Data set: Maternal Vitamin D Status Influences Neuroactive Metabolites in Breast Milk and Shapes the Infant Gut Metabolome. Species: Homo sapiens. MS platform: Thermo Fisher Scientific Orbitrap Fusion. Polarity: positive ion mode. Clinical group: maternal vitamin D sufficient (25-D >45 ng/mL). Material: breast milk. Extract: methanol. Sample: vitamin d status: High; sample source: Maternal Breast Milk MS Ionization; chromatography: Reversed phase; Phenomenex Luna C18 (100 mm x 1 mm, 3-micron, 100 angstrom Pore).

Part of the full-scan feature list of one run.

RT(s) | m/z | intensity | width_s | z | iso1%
677 | 371.3656 | 3.2e4 | 6 | - | -
677 | 371.2273 | 3.0e4 | 9 | - | -
677 | 187.9596 | 2.2e4 | 201 | - | -
677 | 191.0640 | 2.0e4 | 6 | - | -
677 | 299.0615 | 1.7e4 | 2 | - | -
677 | 131.9298 | 1.6e4 | 6 | - | -
677 | 442.0400 | 1.6e4 | 6 | - | -
677 | 289.2736 | 1.6e4 | 14 | - | -
677 | 520.1384 | 1.5e4 | 13 | - | -
677 | 237.1849 | 1.5e4 | 9 | - | -
677 | 231.1590 | 1.4e4 | 8 | - | -
677 | 319.2843 | 1.4e4 | 6 | - | -
677 | 311.1850 | 1.4e4 | 8 | - | -
677 | 350.1868 | 2.4e4 | 7 | - | -
677 | 222.0958 | 2.4e4 | 36 | - | -
677 | 380.2550 | 2.2e4 | 5 | - | -
677 | 173.5463 | 1.7e4 | 5 | - | -
677 | 114.9642 | 1.4e4 | 42 | - | -
678 | 114.9716 | 4.1e4 | 315 | - | -
678 | 201.0083 | 3.1e4 | 7 | - | -
678 | 328.1601 | 2.4e4 | 7 | - | -
678 | 157.0859 | 2.4e4 | 9 | - | -
678 | 173.5448 | 2.3e4 | 8 | - | -
678 | 371.2840 | 2.2e4 | 6 | - | -
678 | 229.0032 | 7.5e4 | 9 | - | -
678 | 171.9930 | 3.3e4 | 324 | - | -
678 | 138.9953 | 1.9e4 | 16 | - | -
678 | 311.1336 | 1.6e4 | 7 | - | -
678 | 182.9618 | 1.4e4 | 17 | - | -
678 | 488.2427 | 1.4e4 | 7 | - | -
678 | 225.0910 | 1.3e4 | 55 | - | -
679 | 131.9743 | 7.0e4 | 432 | - | -
679 | 176.9719 | 6.4e4 | 564 | - | -
679 | 130.0080 | 3.9e4 | 177 | - | -
679 | 148.9770 | 3.5e4 | 62 | - | -
679 | 143.0396 | 2.8e4 | 35 | - | -
679 | 369.3186 | 2.3e4 | 10 | - | -
679 | 125.9863 | 1.8e4 | 10 | - | -
679 | 242.9824 | 1.8e4 | 10 | - | -
680 | 197.1285 | 8.1e4 | 6 | 1 | 16
680 | 371.3331 | 7.5e4 | 6 | - | -
680 | 117.9595 | 6.1e4 | 509 | - | -
680 | 156.9660 | 4.6e4 | 8 | - | -
680 | 236.9386 | 3.5e4 | 134 | - | -
680 | 130.9665 | 3.1e4 | 361 | - | -
680 | 165.9830 | 2.5e4 | 7 | - | -
680 | 155.9936 | 2.0e4 | 15 | - | -
680 | 210.5331 | 1.7e4 | 8 | - | -
680 | 283.1540 | 1.6e4 | 8 | - | -
680 | 223.1330 | 1.6e4 | 10 | - | -
680 | 143.9590 | 1.5e4 | 2 | - | -
680 | 279.2318 | 1.5e4 | 11 | - | -
680 | 433.0189 | 1.3e4 | 17 | - | -
680 | 389.1114 | 1.5e4 | 5 | - | -
681 | 371.2937 | 2.9e4 | 4 | - | -
683 | 260.1855 | 3.9e4 | 7 | - | -
684 | 183.1937 | 3.0e4 | 9 | - | -
684 | 284.1703 | 1.6e4 | 11 | - | -
685 | 371.3008 | 1.0e5 | 12 | - | -
685 | 371.3035 | 6.4e4 | 7 | - | -
685 | 371.2889 | 2.1e4 | 11 | 1 | 30
685 | 428.2487 | 1.8e4 | 14 | - | -
686 | 456.2799 | 2.1e4 | 9 | - | -
686 | 411.2222 | 2.0e4 | 10 | - | -
687 | 312.2016 | 2.3e4 | 13 | - | -
687 | 341.1806 | 2.3e4 | 8 | - | -
687 | 267.1438 | 1.7e4 | 14 | - | -
688 | 358.2074 | 3.0e4 | 9 | - | -
688 | 372.3036 | 2.3e4 | 13 | - | -
689 | 386.2383 | 2.2e4 | 9 | - | -
689 | 223.1540 | 2.0e4 | 20 | - | -
689 | 371.4010 | 1.6e4 | 32 | - | -
689 | 372.3321 | 1.5e4 | 5 | - | -
690 | 287.0807 | 2.0e4 | 13 | - | -
692 | 371.3626 | 1.8e4 | 14 | - | -
693 | 371.3682 | 1.8e4 | 6 | - | -
694 | 314.2172 | 2.6e4 | 9 | - | -
694 | 369.3189 | 2.0e4 | 4 | - | -
694 | 342.2486 | 4.1e4 | 9 | - | -
695 | 297.1907 | 4.7e4 | 9 | 1 | 17
695 | 394.2124 | 1.5e4 | 9 | - | -
696 | 371.3007 | 1.1e5 | 6 | 1 | 21
696 | 409.1831 | 3.6e4 | 9 | 1 | 26
696 | 393.2092 | 8.7e4 | 9 | - | -
698 | 372.3321 | 1.5e4 | 4 | - | -
699 | 371.3444 | 1.8e4 | 4 | - | -
699 | 430.2431 | 1.6e4 | 7 | - | -
700 | 377.1450 | 6.7e4 | 8 | 1 | 16
701 | 455.2481 | 1.8e4 | 10 | - | -
702 | 371.3033 | 4.3e4 | 3 | - | -
702 | 355.1600 | 1.6e4 | 9 | - | -
703 | 371.2930 | 3.2e4 | 3 | - | -
703 | 217.1071 | 2.7e4 | 26 | - | -
703 | 372.1864 | 2.4e4 | 9 | - | -
703 | 500.3059 | 1.9e4 | 10 | - | -
705 | 472.2746 | 2.1e4 | 10 | - | -
706 | 430.2642 | 1.5e4 | 9 | - | -
706 | 371.2681 | 1.4e4 | 5 | - | -
706 | 171.1013 | 1.3e4 | 3 | - | -
706 | 541.6807 | 1.3e4 | 10 | - | -
707 | 402.2331 | 2.4e4 | 10 | - | -
707 | 385.2065 | 1.9e4 | 8 | - | -
709 | 372.3035 | 2.0e4 | 11 | - | -
710 | 193.1435 | 1.7e4 | 31 | - | -
711 | 438.2386 | 1.6e4 | 7 | - | -
712 | 453.2092 | 3.2e4 | 8 | 1 | 27
712 | 328.1966 | 1.7e4 | 11 | - | -
713 | 311.1699 | 1.6e4 | 12 | - | -
714 | 437.2352 | 5.9e4 | 9 | - | -
714 | 358.2437 | 4.2e4 | 9 | - | -
714 | 312.2380 | 2.5e4 | 12 | - | -
714 | 341.2169 | 4.6e4 | 9 | 1 | 15
714 | 386.2745 | 4.2e4 | 8 | 1 | 19
714 | 267.1801 | 3.8e4 | 12 | - | -
714 | 356.2280 | 2.0e4 | 10 | - | -
714 | 371.3500 | 1.5e4 | 23 | - | -
715 | 371.2633 | 2.0e4 | 7 | - | -
716 | 371.3404 | 2.2e4 | 10 | - | -
717 | 371.3289 | 1.0e5 | 57 | 1 | 17
717 | 544.3321 | 1.4e4 | 10 | - | -
718 | 499.2742 | 1.7e4 | 9 | - | -
719 | 516.3007 | 1.9e4 | 11 | - | -
721 | 371.3034 | 5.5e4 | 3 | 1 | 39
721 | 371.2929 | 2.4e4 | 5 | - | -
721 | 399.1858 | 1.8e4 | 9 | - | -
721 | 371.3007 | 1.0e5 | 11 | 1 | 21
722 | 416.2124 | 2.4e4 | 9 | - | -
723 | 474.2903 | 1.6e4 | 9 | - | -
723 | 446.2591 | 2.8e4 | 8 | 1 | 22
724 | 429.2326 | 2.2e4 | 7 | - | -
724 | 372.3318 | 1.4e4 | 4 | - | -
724 | 371.3659 | 2.5e4 | 18 | - | -
725 | 481.2613 | 4.5e4 | 10 | 1 | 30
725 | 371.2854 | 1.6e4 | 16 | - | -
725 | 257.1033 | 1.3e4 | 8 | - | -
726 | 497.2352 | 2.3e4 | 8 | 1 | 27
727 | 478.3116 | 1.5e4 | 10 | - | -
728 | 116.1070 | 4.5e4 | 29 | - | -
729 | 371.4010 | 1.6e4 | 34 | - | -
731 | 402.2694 | 4.2e4 | 8 | 1 | 19
731 | 385.2429 | 4.1e4 | 9 | 1 | 20
731 | 430.3006 | 2.6e4 | 8 | - | -
731 | 560.3265 | 1.4e4 | 10 | - | -
731 | 400.2537 | 1.4e4 | 13 | - | -
732 | 372.2227 | 1.5e4 | 13 | - | -
732 | 358.2438 | 1.3e4 | 9 | - | -
733 | 371.3006 | 8.1e4 | 3 | 1 | 20
734 | 311.2063 | 4.2e4 | 11 | 1 | 16
734 | 356.2644 | 3.6e4 | 10 | - | -
735 | 372.3035 | 1.9e4 | 11 | - | -
737 | 371.3489 | 1.5e4 | 25 | - | -
737 | 443.2117 | 1.5e4 | 9 | - | -
739 | 190.0499 | 3.1e4 | 10 | - | -
739 | 473.2586 | 2.3e4 | 9 | 1 | 27
739 | 460.2383 | 2.2e4 | 9 | - | -
739 | 518.3163 | 1.7e4 | 9 | - | -
740 | 490.2852 | 3.0e4 | 9 | - | -
741 | 525.2874 | 3.9e4 | 9 | 1 | 24
742 | 541.2613 | 2.1e4 | 8 | - | -
742 | 171.1016 | 1.5e4 | 51 | - | -
745 | 371.3007 | 1.0e5 | 21 | 1 | 20
745 | 446.2955 | 3.6e4 | 9 | 1 | 25
745 | 165.9829 | 1.4e4 | 64 | - | -
746 | 474.3267 | 1.9e4 | 9 | - | -
746 | 371.2602 | 1.3e4 | 3 | - | -
746 | 429.2690 | 3.8e4 | 9 | 1 | 19
746 | 371.3642 | 1.7e4 | 8 | - | -
747 | 371.3446 | 1.6e4 | 4 | - | -
748 | 200.1434 | 1.0e5 | 8 | 1 | 13
750 | 402.2694 | 1.6e4 | 7 | - | -
750 | 400.2902 | 2.5e4 | 11 | - | -
751 | 355.2326 | 4.3e4 | 12 | 1 | 22
751 | 569.3135 | 2.3e4 | 9 | 1 | 27
752 | 592.3893 | 8.2e4 | 9 | 1 | 30
752 | 372.2592 | 5.5e4 | 14 | 1 | 22
753 | 534.3115 | 2.6e4 | 9 | 1 | 23
753 | 517.2847 | 1.6e4 | 9 | - | -
755 | 371.2269 | 2.3e4 | 9 | - | -
755 | 504.2644 | 1.8e4 | 8 | - | -
756 | 371.2601 | 1.6e4 | 2 | - | -
757 | 518.3528 | 1.4e4 | 8 | - | -
758 | 473.2950 | 2.6e4 | 8 | - | -
759 | 490.3216 | 3.0e4 | 9 | 1 | 24
759 | 281.1958 | 1.6e4 | 17 | - | -
761 | 613.3396 | 1.8e4 | 8 | - | -
761 | 371.3008 | 1.1e5 | 11 | 1 | 20
761 | 608.3841 | 9.6e4 | 8 | 1 | 33
761 | 592.3610 | 2.7e4 | 8 | - | -
762 | 371.3317 | 7.8e4 | 8 | - | -
762 | 296.1829 | 1.6e4 | 7 | - | -
763 | 111.9845 | 2.6e4 | 630 | - | -
763 | 148.0185 | 1.6e4 | 304 | - | -
763 | 165.9829 | 1.6e4 | 22 | - | -
763 | 561.3108 | 1.3e4 | 8 | - | -
763 | 591.3576 | 8.6e4 | 8 | - | -
763 | 578.3372 | 1.8e4 | 10 | - | -
764 | 636.4152 | 4.0e4 | 8 | 1 | 44
764 | 251.1489 | 1.4e4 | 13 | - | -
764 | 371.3359 | 3.7e4 | 11 | - | -
764 | 386.2383 | 1.4e4 | 14 | - | -
